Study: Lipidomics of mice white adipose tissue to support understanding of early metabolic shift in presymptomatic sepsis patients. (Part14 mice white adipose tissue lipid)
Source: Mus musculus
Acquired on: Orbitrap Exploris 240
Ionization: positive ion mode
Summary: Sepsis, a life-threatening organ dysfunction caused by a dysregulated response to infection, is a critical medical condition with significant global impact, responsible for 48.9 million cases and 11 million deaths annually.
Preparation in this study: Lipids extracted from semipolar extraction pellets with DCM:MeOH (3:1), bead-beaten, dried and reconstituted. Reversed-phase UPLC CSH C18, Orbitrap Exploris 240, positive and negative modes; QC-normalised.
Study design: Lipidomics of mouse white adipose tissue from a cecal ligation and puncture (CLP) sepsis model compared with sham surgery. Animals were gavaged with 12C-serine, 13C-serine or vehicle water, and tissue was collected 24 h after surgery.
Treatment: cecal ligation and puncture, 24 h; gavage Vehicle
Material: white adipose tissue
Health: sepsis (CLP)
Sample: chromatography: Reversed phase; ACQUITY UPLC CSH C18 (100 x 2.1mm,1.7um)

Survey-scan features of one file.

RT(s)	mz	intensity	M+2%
562	1460.103	5.1e6	66
562	1152.869	3.6e6	-
562	844.536	3.0e6	-
562	817.574	2.1e6	-
562	1153.366	1.9e6	-
562	1161.351	1.6e6	-
563	771.577	5.6e6	-
563	726.541	4.4e6	-
563	399.770	3.7e6	-
563	769.595	2.0e6	-
563	814.051	1.5e6	-
564	1159.349	4.3e6	-
564	1167.834	1.8e6	-
564	203.086	5.5e6	-
565	227.450	1.7e6	-
566	666.564	1.6e6	-
566	798.599	2.5e6	-
567	780.063	5.5e6	-
567	919.558	1.5e6	-
567	1193.845	1.2e6	-
567	1160.350	4.1e6	-
567	817.069	2.5e6	-
567	833.672	1.8e6	-
567	782.610	1.6e6	-
568	743.543	3.7e6	-
568	1162.860	2.7e6	-
568	783.638	2.0e6	-
568	227.452	1.1e6	-
569	780.562	4.1e6	-
569	1151.365	5.6e6	-
571	467.446	1.6e6	-
571	813.550	1.5e6	-
571	744.591	3.5e6	-
571	752.561	2.6e6	-
571	783.065	1.9e6	-
571	427.284	1.6e6	-
571	1185.350	1.2e6	-
572	612.184	5.8e6	-
572	926.253	2.0e6	-
573	750.542	1.6e6	-
573	614.179	1.1e6	-
573	1164.367	7.0e5	-
573	785.585	1.2e6	-
573	898.181	1.2e6	-
573	862.634	7.5e5	-
574	613.184	2.4e6	-
574	649.422	2.1e6	-
574	556.530	1.9e6	-
574	484.472	1.3e6	-
574	489.428	1.1e6	-
574	763.548	1.1e6	-
575	633.448	1.9e6	-
575	656.526	1.0e6	-
575	799.603	1.5e6	-
575	1320.081	1.2e6	30
576	680.544	8.8e5	-
577	611.509	1.5e6	-
577	674.539	1.0e6	-
577	638.532	7.7e5	-
577	1099.015	8.8e5	-
578	576.474	2.1e6	27
579	610.503	3.5e6	-
579	706.635	8.2e5	-
579	453.430	8.0e5	-
579	1346.097	7.3e5	-
579	768.554	6.3e6	18
579	611.608	3.8e6	-
579	794.606	2.1e6	-
579	1098.012	1.1e6	-
580	726.542	4.0e6	-
580	786.676	1.8e6	-
580	810.680	1.1e6	-
580	693.584	7.3e5	-
581	732.590	6.1e6	-
581	833.586	4.3e6	-
581	689.533	1.3e6	-
581	814.611	1.3e6	-
581	786.724	1.1e6	-
581	1105.169	8.6e5	-
581	615.458	8.4e5	-
581	1347.098	7.3e5	-
581	848.556	2.0e6	-
581	771.609	1.5e6	-
583	692.582	1.3e6	-
583	814.533	1.0e6	-
583	636.520	4.2e6	-
583	770.606	3.0e6	-
583	924.269	1.1e6	-
583	870.551	9.7e5	-
583	1106.172	8.5e5	56
583	702.541	8.0e5	-
583	1104.170	7.0e5	-
584	824.556	3.1e6	23
584	688.527	3.0e6	-
584	925.273	1.2e6	-
587	566.478	6.3e6	9
587	837.218	2.4e6	-
588	834.220	6.8e6	68
588	571.434	2.0e6	10
588	890.282	9.6e5	57
